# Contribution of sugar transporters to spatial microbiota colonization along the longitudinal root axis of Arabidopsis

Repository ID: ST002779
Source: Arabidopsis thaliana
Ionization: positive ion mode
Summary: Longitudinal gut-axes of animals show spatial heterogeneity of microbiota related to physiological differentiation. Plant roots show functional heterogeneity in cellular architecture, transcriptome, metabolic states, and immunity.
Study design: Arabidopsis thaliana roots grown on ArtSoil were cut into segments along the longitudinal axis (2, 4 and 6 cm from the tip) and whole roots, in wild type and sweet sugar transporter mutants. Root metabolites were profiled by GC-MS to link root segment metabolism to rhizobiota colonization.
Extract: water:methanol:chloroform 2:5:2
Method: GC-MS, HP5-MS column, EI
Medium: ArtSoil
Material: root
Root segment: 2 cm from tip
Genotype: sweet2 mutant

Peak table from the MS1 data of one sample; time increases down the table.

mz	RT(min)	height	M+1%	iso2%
213.1	21.12	5.6e3	20	-
145.1	21.12	5.2e3	-	-
85.1	21.12	4.1e3	-	-
70.0	21.12	3.8e3	-	-
143.0	21.12	3.8e3	-	-
139.1	21.12	3.4e3	-	-
91.0	21.12	3.3e3	-	-
112.1	21.12	3.2e3	-	-
109.0	21.12	3.1e3	-	-
81.0	21.12	3.1e3	-	-
246.1	21.12	2.8e3	-	-
123.1	21.12	2.5e3	-	-
172.0	21.12	2.2e3	-	-
173.0	21.12	2.0e3	-	-
185.1	21.12	1.8e3	23	-
171.0	21.12	1.7e3	-	-
138.1	21.12	1.6e3	-	-
137.1	21.12	1.5e3	-	-
341.2	21.12	8.8e3	33	-
71.1	21.12	6.3e3	-	-
357.3	21.12	6.1e3	30	12
247.1	21.12	5.7e3	20	-
95.1	21.12	4.4e3	-	-
159.0	21.12	4.1e3	20	-
132.0	21.12	3.7e3	-	-
113.1	21.12	3.3e3	-	-
82.0	21.12	3.2e3	-	-
84.0	21.12	3.2e3	-	-
157.0	21.12	2.7e3	-	-
156.0	21.12	2.6e3	-	-
325.2	21.12	2.4e3	32	-
229.1	21.12	2.2e3	-	-
215.1	21.12	2.1e3	-	-
266.1	21.12	2.1e3	-	-
125.0	21.12	2.0e3	-	-
154.0	21.12	1.9e3	-	-
170.0	21.12	1.7e3	-	-
497.4	21.12	1.7e3	51	-
228.0	21.12	1.6e3	-	-
113.0	21.19	4.2e3	-	-
157.0	21.19	3.7e3	-	-
129.0	21.19	8.4e3	-	-
97.1	21.19	8.3e3	-	-
213.1	21.19	8.0e3	16	-
247.1	21.19	7.5e3	18	-
159.0	21.19	6.9e3	17	-
145.0	21.19	6.9e3	-	-
98.1	21.19	6.0e3	-	-
95.1	21.19	5.7e3	-	-
139.1	21.19	4.8e3	-	-
143.0	21.19	4.8e3	17	-
246.1	21.19	4.7e3	-	-
169.1	21.19	4.6e3	-	-
231.1	21.19	4.4e3	27	12
172.1	21.19	4.1e3	-	-
82.1	21.19	3.9e3	-	-
228.1	21.19	3.6e3	-	-
154.1	21.19	2.9e3	-	-
170.0	21.19	2.9e3	-	-
67.0	21.19	2.8e3	-	-
137.1	21.19	2.4e3	-	-
125.1	21.19	2.1e3	-	-
138.1	21.19	1.8e3	-	-
110.1	21.19	1.8e3	-	-
121.0	21.19	1.8e3	-	-
116.0	21.19	1.8e3	-	-
198.0	21.19	1.6e3	-	-
230.1	21.19	1.6e3	-	-
341.2	21.20	1.4e4	28	-
131.0	21.20	1.1e4	-	-
111.1	21.20	1.0e4	-	-
357.3	21.20	9.9e3	31	10
117.0	21.20	8.7e3	-	-
71.1	21.20	8.1e3	-	-
83.1	21.20	8.0e3	-	-
70.1	21.20	5.3e3	-	-
229.1	21.20	4.8e3	-	-
91.0	21.20	4.1e3	-	-
84.1	21.20	4.1e3	-	-
497.4	21.20	3.2e3	33	14
215.1	21.20	3.0e3	19	-
266.2	21.20	2.9e3	-	-
171.0	21.20	2.8e3	-	-
210.0	21.20	2.6e3	-	-
130.0	21.20	2.1e3	-	-
72.0	21.20	2.0e3	-	-
340.3	21.20	1.8e3	-	-
118.0	21.20	1.7e3	-	-
85.1	21.20	6.4e3	-	-
112.1	21.20	4.7e3	-	-
109.1	21.20	3.7e3	-	-
173.0	21.20	3.6e3	-	-
99.1	21.20	3.6e3	-	-
123.1	21.20	3.1e3	-	-
356.1	21.20	1.7e3	-	-
141.1	21.20	1.6e3	-	-
132.0	21.21	5.4e3	-	-
89.0	21.21	1.6e3	-	-
185.1	21.21	8.6e3	18	11
81.0	21.21	4.1e3	-	-
325.2	21.21	3.2e3	37	-
414.3	21.22	2.8e3	-	-
155.1	21.22	1.6e3	-	-
156.0	21.22	4.8e3	-	-
324.2	21.22	3.1e3	-	-
395.4	21.22	2.5e3	34	11
126.0	21.46	2.3e3	-	-
325.0	21.46	3.0e3	-	-
295.1	21.47	1.5e4	-	-
341.0	21.47	1.3e4	34	24
267.0	21.47	8.0e3	27	-
369.1	21.47	6.3e3	-	-
296.1	21.47	5.1e3	-	-
505.1	21.47	4.8e3	31	15
415.0	21.47	4.7e3	-	-
400.9	21.47	4.4e3	38	-
265.0	21.47	4.0e3	-	-
279.0	21.47	3.3e3	-	-
205.0	21.47	3.0e3	-	-
399.0	21.47	2.3e3	36	-
145.0	21.47	1.9e3	-	-
503.2	21.47	1.3e4	44	-
297.1	21.47	3.0e3	26	-
370.1	21.47	2.6e3	-	-
416.0	21.47	2.3e3	-	-
327.9	21.47	2.1e3	-	-
417.0	21.47	1.9e3	25	15
402.9	21.47	1.8e3	28	-
371.1	21.47	1.8e3	27	-
475.0	21.47	1.7e3	38	-
489.0	21.47	1.6e3	37	-
339.0	21.47	2.1e3	-	-
197.0	21.62	2.1e3	-	-
243.0	21.62	1.9e3	-	-
143.0	21.62	1.7e3	-	-
320.1	21.62	1.7e3	-	-
271.0	21.62	1.6e3	-	-
204.1	21.63	1.5e4	-	-
129.0	21.63	9.9e3	-	-
218.1	21.63	7.3e3	-	-
318.1	21.63	7.2e3	-	-
103.0	21.63	6.1e3	-	-
289.1	21.63	5.7e3	29	26
192.0	21.63	5.5e3	-	-
433.2	21.63	5.4e3	-	-
305.1	21.63	5.1e3	-	-
319.1	21.63	4.3e3	-	-
205.1	21.63	3.9e3	-	-
343.0	21.63	3.1e3	-	-
233.0	21.63	2.5e3	21	-
231.0	21.63	2.3e3	-	-
206.0	21.63	2.1e3	-	-
130.0	21.63	2.0e3	-	-
291.0	21.63	1.7e3	24	-
246.0	21.63	1.6e3	-	-
230.0	21.63	3.8e3	-	-
219.0	21.63	3.1e3	-	-
293.1	21.63	2.8e3	32	-
434.2	21.63	2.7e3	-	-
169.0	21.63	2.3e3	-	-
306.1	21.63	2.1e3	-	-
435.2	21.63	1.7e3	34	-
157.0	21.63	1.6e3	-	-
203.0	21.63	1.6e3	-	-
204.1	21.74	3.9e3	-	-
295.0	21.83	1.7e3	-	-
155.0	21.94	2.4e3	-	-
169.0	21.95	1.1e4	17	12
129.0	21.95	1.1e4	18	-
103.0	21.95	1.1e4	16	-
271.1	21.95	9.6e3	28	15
117.0	21.95	5.0e3	-	-
309.1	21.95	4.9e3	30	-
231.1	21.95	2.9e3	-	-
244.1	21.95	2.6e3	-	-
232.1	21.95	2.6e3	-	-
235.0	21.95	2.4e3	-	-
293.1	21.95	2.2e3	-	-
161.0	21.95	2.2e3	-	-
237.0	21.95	1.6e3	-	-
243.1	21.95	8.4e3	-	-
450.2	21.95	6.9e3	41	23
319.1	21.95	4.2e3	30	-
245.1	21.95	3.3e3	29	-
229.1	21.95	2.8e3	-	-
157.0	21.95	2.8e3	-	-
89.0	21.95	2.2e3	-	-
294.1	21.95	2.1e3	-	-
101.0	21.95	2.0e3	-	-
116.0	21.97	1.9e3	-	-
265.0	21.99	5.2e3	-	-
203.1	21.99	2.6e3	-	-
345.1	21.99	1.8e3	-	-
190.0	21.99	1.8e3	-	-
129.0	21.99	9.5e3	-	-
361.2	21.99	8.3e3	38	20
230.1	21.99	6.8e3	-	-
433.2	21.99	5.5e3	44	-
189.0	21.99	3.4e3	-	-
231.0	21.99	3.1e3	-	-
143.0	21.99	2.7e3	-	-
332.1	21.99	2.4e3	-	-
344.1	21.99	1.9e3	-	-
305.1	21.99	6.4e3	-	-
318.1	21.99	6.3e3	-	-
319.1	21.99	5.0e3	35	18
293.1	21.99	3.7e3	34	-
243.1	21.99	3.1e3	-	-
291.1	21.99	2.0e3	-	-
266.0	21.99	2.0e3	-	-
435.1	21.99	1.9e3	47	-
523.3	21.99	1.7e3	-	-
218.1	22.00	7.9e3	-	-
306.1	22.00	2.8e3	-	-
307.1	22.00	1.6e3	-	-
218.1	22.14	5.0e3	-	-
204.1	22.14	3.9e3	-	-
232.0	22.14	1.9e3	-	-
272.0	22.14	1.7e3	-	-
158.0	22.14	1.6e3	-	-
129.0	22.15	5.7e3	-	-
243.1	22.15	4.4e3	25	-
271.1	22.15	4.2e3	-	-
450.2	22.15	3.8e3	45	23
189.0	22.15	2.5e3	-	-
229.0	22.15	1.6e3	-	-
245.0	22.15	1.6e3	-	-
369.1	22.15	1.1e4	35	21
267.0	22.15	1.0e4	30	-
265.0	22.15	5.7e3	-	-
205.0	22.15	5.3e3	-	-
339.1	22.15	4.8e3	38	-
219.1	22.15	3.4e3	-	-
328.0	22.15	2.9e3	-	-
145.0	22.15	2.7e3	-	-
206.1	22.15	2.6e3	-	-
403.0	22.15	2.5e3	30	-
475.0	22.15	1.6e3	48	-
503.2	22.15	1.4e4	48	-
431.1	22.15	1.3e4	32	13
415.1	22.15	6.6e3	38	28
342.0	22.15	6.3e3	-	-
401.0	22.15	6.0e3	36	-
505.1	22.15	5.1e3	39	14
279.0	22.15	3.4e3	-	-
399.0	22.15	2.6e3	42	-
266.0	22.15	2.4e3	-	-
280.0	22.15	1.9e3	-	-
113.0	22.15	1.8e3	-	-
460.9	22.15	1.8e3	48	29
489.1	22.15	1.8e3	-	-
413.0	22.15	1.7e3	42	-
325.0	22.16	4.6e3	32	-
343.0	22.16	4.3e3	37	-
87.0	22.16	1.9e3	-	-
183.1	22.17	1.7e3	-	-
157.0	22.17	2.0e3	-	-
169.0	22.18	4.7e3	-	-
319.1	22.18	2.0e3	-	-
211.0	22.18	1.8e3	18	-
315.0	22.18	2.8e3	-	-
230.0	22.18	1.8e3	-	-
231.0	22.19	1.7e3	-	-
361.2	22.23	6.4e3	-	-
257.0	22.23	1.7e3	-	-
132.0	22.23	1.8e3	-	-
156.0	22.26	2.3e3	-	-
315.1	22.39	2.3e3	-	-
295.0	22.56	1.9e3	-	-
121.0	22.66	2.5e3	-	-
129.0	22.66	5.5e3	-	-
120.0	22.66	1.6e3	-	-
329.2	22.66	5.6e3	25	-
368.3	22.66	3.8e3	32	14
353.2	22.66	2.1e3	-	-
145.0	22.67	2.0e3	-	-
107.0	22.67	1.7e3	-	-
119.0	22.68	7.4e3	-	-
134.0	22.68	4.5e3	-	-
190.0	22.68	1.7e3	-	-
105.0	22.68	3.5e3	-	-
362.1	22.74	1.7e3	38	-
217.0	22.75	1.0e4	-	-
264.0	22.75	1.8e3	-	-
218.0	22.75	2.8e3	-	-
169.0	22.75	2.0e3	-	-
243.0	22.75	1.7e3	-	-
361.2	22.76	3.7e3	-	-
219.0	22.76	1.8e3	-	-
130.0	22.77	1.6e3	-	-
371.1	22.87	2.3e3	-	-
324.9	22.87	3.8e3	31	-
398.9	22.87	1.8e3	-	-
341.0	22.88	1.3e4	33	-
503.1	22.88	1.1e4	49	-
369.1	22.88	7.1e3	-	-
415.0	22.88	4.5e3	42	-
505.1	22.88	3.7e3	42	23
205.0	22.88	3.3e3	-	-
339.0	22.88	2.0e3	-	-
206.1	22.88	1.9e3	-	-
295.1	22.88	1.4e4	30	22
431.1	22.88	8.8e3	34	15
267.0	22.88	8.2e3	-	-
401.0	22.88	4.0e3	41	-
370.1	22.88	3.5e3	-	-
279.0	22.88	2.8e3	-	-
266.0	22.88	1.9e3	-	-
417.0	22.88	1.6e3	35	-
145.0	22.88	1.9e3	-	-
99.0	22.88	1.6e3	-	-
87.0	22.97	1.8e3	-	-
297.1	23.06	7.5e3	27	20
297.0	23.20	2.0e3	-	-
95.1	23.32	5.3e3	-	-
106.0	23.32	1.6e3	-	-
120.0	23.32	2.7e3	-	-
160.0	23.32	2.5e3	-	-
129.0	23.32	1.3e4	-	-
343.3	23.32	1.2e4	30	10
121.1	23.32	6.1e3	-	-
367.3	23.32	5.3e3	33	-
472.4	23.32	4.5e3	45	16
105.0	23.32	4.0e3	-	-
159.0	23.32	3.9e3	-	-
161.0	23.32	3.8e3	-	-
109.1	23.32	3.8e3	-	-
261.2	23.32	3.2e3	24	-
130.0	23.32	2.9e3	-	-
143.0	23.32	2.6e3	-	-
123.1	23.32	2.5e3	-	-
157.0	23.32	2.5e3	-	-
173.1	23.32	2.2e3	-	-
189.0	23.32	2.1e3	-	-
155.0	23.32	2.1e3	-	-
382.4	23.33	1.1e4	39	12
145.1	23.33	4.8e3	-	-
81.0	23.33	4.8e3	-	-
107.0	23.33	4.3e3	-	-
93.1	23.33	3.4e3	-	-
213.1	23.33	2.4e3	-	-
215.1	23.33	1.9e3	-	-
342.2	23.33	4.9e3	-	-
146.1	23.33	2.1e3	-	-
203.1	23.33	2.1e3	-	-
125.0	23.33	1.9e3	-	-
137.1	23.33	1.9e3	-	-
111.1	23.33	2.9e3	-	-
175.1	23.33	2.6e3	-	-
457.3	23.33	1.7e3	-	-
219.0	23.34	1.5e3	-	-
257.0	23.34	2.6e3	-	-
232.1	23.34	1.8e3	-	-
258.1	23.34	1.6e3	-	-
295.0	23.39	1.7e3	-	-
239.1	23.41	2.9e3	-	-
107.0	23.51	3.3e3	-	-
105.0	23.51	3.8e3	-	-
157.0	23.51	2.7e3	-	-
139.1	23.51	2.7e3	-	-
120.0	23.51	1.8e3	-	-
129.1	23.52	8.4e3	-	-
161.0	23.52	3.1e3	-	-
121.0	23.52	2.9e3	-	-
213.1	23.52	2.7e3	-	-
379.3	23.52	2.3e3	40	-
215.1	23.52	2.3e3	-	-
173.1	23.52	2.1e3	-	-
130.0	23.52	2.1e3	-	-
146.1	23.52	1.7e3	-	-
83.1	23.52	1.1e4	-	-
255.1	23.52	9.2e3	21	20
394.3	23.52	6.4e3	32	9
81.0	23.52	6.0e3	-	-
484.4	23.52	4.9e3	32	14
159.1	23.52	4.1e3	-	-
145.1	23.52	3.7e3	-	-
109.1	23.52	3.1e3	-	-
351.3	23.52	2.4e3	-	-
84.0	23.52	2.1e3	-	-
354.3	23.52	1.8e3	-	-
155.0	23.52	1.7e3	-	-
93.0	23.52	2.7e3	-	-
143.0	23.52	2.3e3	-	-
158.0	23.52	1.9e3	-	-
271.1	23.53	1.8e3	-	-
325.0	23.70	2.6e3	-	-
358.0	23.70	2.2e3	-	-
295.1	23.70	1.2e4	33	-
505.1	23.70	2.8e3	47	21
279.0	23.70	1.9e3	-	-
398.9	23.70	1.6e3	42	-
369.1	23.70	5.9e3	-	-
417.0	23.70	1.6e3	39	-
341.0	23.71	1.2e4	36	-
503.1	23.71	8.3e3	54	-
401.0	23.71	3.3e3	40	-
370.1	23.71	2.5e3	-	-
403.0	23.71	2.1e3	-	-
145.0	23.71	2.0e3	-	-
